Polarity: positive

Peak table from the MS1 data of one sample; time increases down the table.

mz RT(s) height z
312.326 540 9.5e3 -
280.098 540 7.5e3 -
316.930 540 6.8e3 -
167.993 540 6.5e3 -
147.931 541 1.8e4 -
229.142 541 5.8e3 -
149.931 542 1.6e4 -
220.023 543 5.6e3 -
139.988 547 6.0e3 -
733.551 549 6.1e3 1
229.139 554 5.4e3 -
229.142 560 6.0e3 -
780.547 565 5.7e3 -
229.142 566 6.5e3 -
429.374 567 5.5e3 1
284.298 570 2.5e4 -
332.335 570 1.8e4 -
77.038 570 1.2e4 -
141.000 570 7.5e3 -
167.993 570 6.5e3 -
229.139 571 6.9e3 -
553.629 573 1.1e4 1
229.142 575 6.7e3 -
405.259 576 8.3e3 -
279.092 578 7.9e3 -
229.142 580 7.6e3 -
118.122 583 5.7e3 -
220.026 583 5.4e3 -
229.139 586 7.3e3 -
304.303 600 4.1e4 -
284.298 600 3.2e4 -
332.335 600 1.7e4 -
167.994 600 8.1e3 -
316.932 600 7.8e3 -
229.139 601 9.9e3 -
236.073 601 5.7e3 -
185.114 602 7.4e3 -
236.070 602 6.1e3 -
220.026 602 5.4e3 -
123.091 602 1.4e4 -
166.105 603 7.4e3 -
532.384 603 5.9e3 -
229.142 605 8.1e3 -
109.075 606 6.3e3 -
518.493 608 1.2e4 1
558.483 609 2.1e4 1
220.026 609 5.3e3 -
492.475 609 6.0e3 1
532.469 610 7.3e3 1
429.372 612 2.1e4 -
430.378 613 1.2e4 1
279.092 613 9.7e3 -
229.142 614 8.8e3 -
229.139 615 8.5e3 -
185.114 623 8.1e3 -
236.073 624 6.0e3 -
229.142 627 6.5e3 -
220.023 628 6.1e3 1
284.297 630 1.8e4 -
312.328 630 8.7e3 -
310.314 630 8.4e3 -
393.208 630 5.5e3 -
167.993 630 5.3e3 -
111.091 631 1.4e4 1
138.102 631 8.8e3 -
150.102 631 7.1e3 -
97.075 632 8.5e3 -
125.084 632 2.5e4 -
102.128 633 2.5e4 1
236.070 634 1.7e4 -
413.266 635 5.8e4 1
147.103 635 3.8e4 -
106.059 635 2.7e4 -
361.235 635 2.0e4 -
121.966 635 1.4e4 -
149.931 635 1.2e4 -
185.114 635 1.1e4 -
437.196 635 6.9e3 -
425.213 635 6.3e3 -
326.875 635 6.2e3 -
405.260 635 5.2e4 -
625.392 635 4.4e4 -
165.113 635 3.5e4 -
158.963 635 2.7e4 -
669.418 635 2.3e4 1
217.104 635 1.7e4 -
463.218 635 1.7e4 -
359.239 635 1.6e4 -
148.086 635 1.3e4 -
229.139 635 1.2e4 -
713.442 635 1.1e4 1
441.237 635 9.0e3 -
301.076 635 8.0e3 1
189.113 635 7.1e3 -
247.167 635 6.4e4 -
576.409 635 8.6e3 -
532.384 635 8.4e3 -
620.436 635 7.3e3 1
110.071 635 7.3e3 -
162.102 635 5.5e3 -
349.184 636 5.0e4 1
261.130 636 3.4e4 -
872.541 636 3.4e4 -
305.155 636 3.3e4 -
820.511 636 3.1e4 -
793.556 636 3.1e4 -
802.536 636 2.7e4 -
900.568 636 2.4e4 -
896.541 636 2.1e4 1
854.565 636 2.1e4 -
902.586 636 1.1e4 -
291.887 636 9.4e3 -
723.495 636 3.6e4 -
830.562 636 3.1e4 1
728.519 636 2.7e4 1
912.520 636 2.1e4 -
738.525 636 2.0e4 -
837.608 636 1.6e4 -
860.611 636 1.4e4 -
818.595 636 1.4e4 -
874.547 636 1.2e4 -
695.459 636 9.5e3 -
803.515 636 6.9e3 -
844.534 636 6.0e4 1
239.966 636 5.8e4 -
344.874 636 5.2e4 -
735.581 636 5.2e4 1
764.541 636 3.8e4 -
786.881 636 3.7e4 -
474.833 636 3.7e4 -
780.057 636 3.5e4 1
198.940 636 3.3e4 -
765.543 636 3.0e4 -
791.556 636 3.0e4 2
779.052 636 2.9e4 -
494.810 636 2.2e4 -
838.623 636 2.0e4 1
731.525 636 1.9e4 -
751.048 636 1.9e4 1
385.901 636 1.8e4 -
842.522 636 1.8e4 -
328.896 636 1.5e4 -
397.755 636 1.2e4 -
334.203 636 1.2e4 -
764.050 636 1.1e4 -
794.076 636 1.1e4 -
858.594 636 1.0e4 -
786.074 636 9.2e3 -
791.057 636 8.8e3 -
450.301 636 8.6e3 -
747.482 636 7.2e3 -
724.519 636 6.6e4 -
184.072 636 6.4e4 -
391.776 636 5.7e4 2
814.634 636 5.6e4 1
716.532 636 5.3e4 -
706.537 636 5.1e4 1
506.358 636 4.9e4 1
321.210 636 4.8e4 1
464.747 636 4.4e4 2
750.535 636 4.3e4 1
392.778 636 4.2e4 -
319.195 636 3.6e4 -
763.602 636 3.5e4 -
603.533 636 3.5e4 1
575.503 636 3.2e4 1
502.328 636 3.1e4 -
476.310 636 3.0e4 -
362.238 636 3.0e4 -
424.776 636 3.0e4 -
700.528 636 2.7e4 -
601.515 636 2.6e4 1
776.549 636 2.6e4 1
378.762 636 2.6e4 -
404.785 636 2.4e4 2
410.763 636 2.4e4 2
405.789 636 2.2e4 2
797.620 636 2.0e4 -
702.542 636 2.0e4 -
477.761 636 1.9e4 -
463.740 636 1.9e4 -
339.218 636 1.9e4 -
425.785 636 1.8e4 -
395.758 636 1.7e4 2
364.261 636 1.5e4 -
293.177 636 1.4e4 -
795.618 636 1.4e4 -
361.273 636 1.4e4 -
336.217 636 1.4e4 -
548.408 636 1.3e4 -
408.775 636 1.3e4 -
701.542 636 1.3e4 -
800.627 636 1.2e4 -
331.845 636 1.2e4 -
594.483 636 1.2e4 -
422.761 636 1.2e4 -
805.074 636 1.2e4 -
522.355 636 1.1e4 -
605.547 636 1.1e4 -
383.785 636 1.1e4 2
